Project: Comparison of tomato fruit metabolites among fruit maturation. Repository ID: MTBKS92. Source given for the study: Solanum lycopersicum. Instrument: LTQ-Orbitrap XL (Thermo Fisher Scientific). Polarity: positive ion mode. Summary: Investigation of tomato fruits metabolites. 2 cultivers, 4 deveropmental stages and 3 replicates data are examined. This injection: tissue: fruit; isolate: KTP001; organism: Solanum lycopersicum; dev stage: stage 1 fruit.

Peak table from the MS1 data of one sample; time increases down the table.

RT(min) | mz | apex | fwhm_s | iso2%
86.90 | 924.270 | 1.2e5 | 12 | 56
86.90 | 235.190 | 3.2e4 | 69 | -
87.13 | 363.310 | 4.6e4 | 804 | -
87.17 | 496.421 | 1.9e5 | 998 | -
87.17 | 585.476 | 6.3e4 | 900 | -
87.17 | 453.398 | 4.0e4 | 892 | -
87.17 | 333.300 | 3.7e4 | 875 | -
87.20 | 364.342 | 3.6e4 | 883 | -
87.23 | 235.184 | 1.2e5 | 18 | -
87.23 | 378.044 | 3.2e4 | 31 | -
87.30 | 672.526 | 1.5e5 | 861 | -
87.36 | 235.188 | 4.3e4 | 26 | -
87.40 | 327.114 | 3.4e4 | 31 | -
87.43 | 746.562 | 9.3e4 | 735 | -
87.46 | 810.916 | 2.2e5 | 163 | -
87.46 | 235.186 | 8.6e4 | 20 | -
87.53 | 235.169 | 3.9e4 | 39 | -
87.56 | 591.387 | 3.1e4 | 128 | -
87.62 | 606.567 | 3.4e4 | 27 | -
87.62 | 557.445 | 3.1e4 | 527 | -
87.66 | 309.004 | 1.3e5 | 2005 | -
87.66 | 327.126 | 3.1e4 | 41 | -
87.76 | 311.001 | 1.1e5 | 2288 | -
87.79 | 717.555 | 5.0e4 | 259 | -
87.95 | 235.175 | 8.4e4 | 51 | -
88.02 | 235.171 | 5.8e4 | 8 | -
88.02 | 199.305 | 3.9e4 | 16 | -
88.11 | 235.168 | 4.1e4 | 32 | -
88.11 | 199.303 | 3.9e4 | 14 | -
88.18 | 235.187 | 6.9e4 | 30 | -
88.38 | 527.434 | 8.2e4 | 859 | -
88.41 | 702.536 | 1.5e5 | 861 | -
88.41 | 629.503 | 6.4e4 | 877 | -
88.41 | 664.609 | 3.6e4 | 36 | -
88.45 | 897.627 | 1.7e5 | 14 | 19
88.45 | 1038.485 | 1.0e5 | 16 | 87
88.45 | 708.511 | 6.3e4 | 14 | 17
88.45 | 694.496 | 6.3e4 | 14 | -
88.45 | 562.540 | 3.2e4 | 36 | -
88.45 | 685.436 | 3.1e4 | 18 | -
88.48 | 764.538 | 8.7e4 | 14 | 14
88.48 | 750.522 | 7.1e4 | 14 | -
88.61 | 615.487 | 8.3e4 | 861 | -
88.74 | 199.303 | 4.5e4 | 37 | -
88.74 | 103.956 | 3.4e4 | 208 | -
88.78 | 693.455 | 3.2e4 | 16 | -
88.87 | 236.178 | 5.8e4 | 450 | -
89.04 | 235.184 | 1.3e5 | 55 | -
89.04 | 378.044 | 4.2e4 | 59 | -
89.14 | 998.289 | 8.6e4 | 14 | 81
89.14 | 620.582 | 3.3e4 | 35 | -
89.20 | 199.297 | 3.2e4 | 20 | -
89.27 | 235.174 | 4.9e4 | 24 | -
89.33 | 235.188 | 4.2e4 | 22 | -
89.40 | 235.176 | 8.6e4 | 47 | -
89.56 | 327.151 | 3.1e4 | 20 | -
89.66 | 408.368 | 7.2e4 | 996 | -
89.79 | 307.990 | 3.2e4 | 22 | -
89.79 | 576.556 | 3.1e4 | 45 | -
89.89 | 199.302 | 4.1e4 | 10 | -
89.89 | 327.133 | 4.0e4 | 10 | -
90.08 | 235.170 | 3.3e4 | 16 | -
90.15 | 1102.699 | 6.1e4 | 863 | -
90.15 | 537.535 | 4.5e4 | 31 | -
90.18 | 312.998 | 4.1e4 | 877 | -
90.25 | 235.176 | 1.2e5 | 18 | -
90.25 | 199.300 | 3.4e4 | 12 | -
90.35 | 684.203 | 1.9e5 | 16 | 30
90.45 | 1118.723 | 9.5e4 | 751 | -
90.54 | 327.123 | 3.7e4 | 33 | -
90.64 | 235.176 | 1.1e5 | 31 | -
90.67 | 235.184 | 1.2e5 | 31 | -
90.71 | 199.299 | 4.3e4 | 10 | -
91.00 | 378.044 | 3.3e4 | 75 | -
91.03 | 235.168 | 3.3e4 | 67 | -
91.07 | 421.352 | 4.0e4 | 951 | -
91.17 | 235.168 | 4.0e4 | 8 | -
91.26 | 235.171 | 4.2e4 | 20 | -
91.46 | 199.294 | 3.9e4 | 39 | -
91.49 | 235.194 | 3.1e4 | 24 | -
91.56 | 235.192 | 3.2e4 | 51 | -
91.59 | 747.566 | 4.0e4 | 735 | -
91.59 | 347.315 | 3.6e4 | 847 | -
91.62 | 376.233 | 3.5e4 | 222 | -
91.75 | 1072.308 | 4.9e4 | 16 | 84
91.75 | 327.116 | 3.2e4 | 14 | -
91.79 | 584.473 | 2.1e5 | 967 | -
91.79 | 571.461 | 9.5e4 | 818 | -
91.79 | 600.468 | 9.4e4 | 820 | -
91.79 | 235.176 | 9.0e4 | 33 | -
91.79 | 497.424 | 6.3e4 | 863 | -
91.95 | 380.042 | 3.3e4 | 275 | -
92.05 | 237.187 | 8.3e4 | 996 | -
92.05 | 703.540 | 6.4e4 | 863 | -
92.05 | 236.178 | 5.4e4 | 55 | -
92.08 | 235.171 | 4.2e4 | 31 | -
92.08 | 199.296 | 3.3e4 | 24 | -
92.08 | 327.099 | 3.1e4 | 12 | -
92.11 | 658.510 | 2.1e5 | 924 | -
92.11 | 327.104 | 3.3e4 | 8 | -
